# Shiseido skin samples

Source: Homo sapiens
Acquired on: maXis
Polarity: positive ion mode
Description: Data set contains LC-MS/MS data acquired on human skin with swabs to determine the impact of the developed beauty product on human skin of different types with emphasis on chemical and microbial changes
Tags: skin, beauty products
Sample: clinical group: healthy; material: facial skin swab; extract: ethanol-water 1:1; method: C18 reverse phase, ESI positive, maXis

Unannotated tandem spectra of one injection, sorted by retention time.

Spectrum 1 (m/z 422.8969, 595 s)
* 222.9080[27%]
* 223.9136[22%]
* 240.9178[100%]
* 241.0262[13%]
* 262.9011[11%]
* 280.9094[12%]
* 308.9063[32%]
* 348.8836[11%]
* 360.8467[22%]
* 378.8882[12%]

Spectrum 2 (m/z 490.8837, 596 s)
* 222.9085[100%]
* 223.9074[34%]
* 240.9153[74%]
* 308.8962[72%]
* 322.8863[37%]
* 330.8830[77%]
* 352.8053[32%]
* 400.8426[42%]
* 444.8827[39%]
* 446.7714[31%]

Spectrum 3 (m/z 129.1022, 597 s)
* 113.0724[25%]
* 129.1009[100%]

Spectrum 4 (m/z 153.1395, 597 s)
* 111.0660[26%]
* 112.0749[12%]
* 153.1413[100%]

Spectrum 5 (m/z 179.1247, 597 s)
* 110.0731[51%]
* 114.9580[100%]
* 119.0872[45%]
* 127.9645[55%]
* 136.9710[42%]
* 143.9681[83%]
* 145.9774[43%]
* 161.9734[78%]
* 162.0080[76%]
* 179.1224[43%]

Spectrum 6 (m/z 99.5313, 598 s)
* 79.0179[29%]
* 79.0325[4%]
* 87.0057[3%]
* 87.9465[3%]
* 88.0031[5%]
* 88.0239[100%]
* 89.0258[3%]
* 91.0265[5%]
* 96.0137[3%]
* 97.0291[56%]

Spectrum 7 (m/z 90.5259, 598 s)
* 79.0194[36%]
* 80.6690[2%]
* 88.0238[100%]
* 88.0856[3%]
* 88.5262[11%]
* 90.5243[24%]

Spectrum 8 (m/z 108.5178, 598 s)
* 87.0058[60%]
* 88.0053[57%]
* 88.0234[39%]
* 89.9643[100%]
* 97.0057[43%]
* 98.9630[50%]
* 107.0107[64%]

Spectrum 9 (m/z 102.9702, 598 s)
* 84.9600[100%]
* 88.0241[13%]
* 97.0293[14%]
* 100.0318[3%]
* 102.9710[21%]

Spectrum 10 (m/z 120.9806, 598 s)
* 84.9600[100%]
* 102.9704[59%]
* 120.9812[50%]

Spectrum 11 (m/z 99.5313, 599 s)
* 79.0182[28%]
* 79.0485[2%]
* 87.0046[3%]
* 88.0234[100%]
* 89.0264[4%]
* 91.0300[3%]
* 97.0286[72%]
* 98.0259[3%]

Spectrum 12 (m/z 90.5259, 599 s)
* 79.0166[88%]
* 79.5200[22%]
* 88.0239[100%]
* 88.6430[3%]
* 88.7768[3%]
* 90.5273[31%]

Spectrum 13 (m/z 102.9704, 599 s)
* 79.0195[5%]
* 84.9603[100%]
* 88.0228[26%]
* 89.0195[2%]
* 90.0156[3%]
* 93.0236[3%]
* 97.0282[18%]
* 100.0307[5%]
* 102.9698[21%]
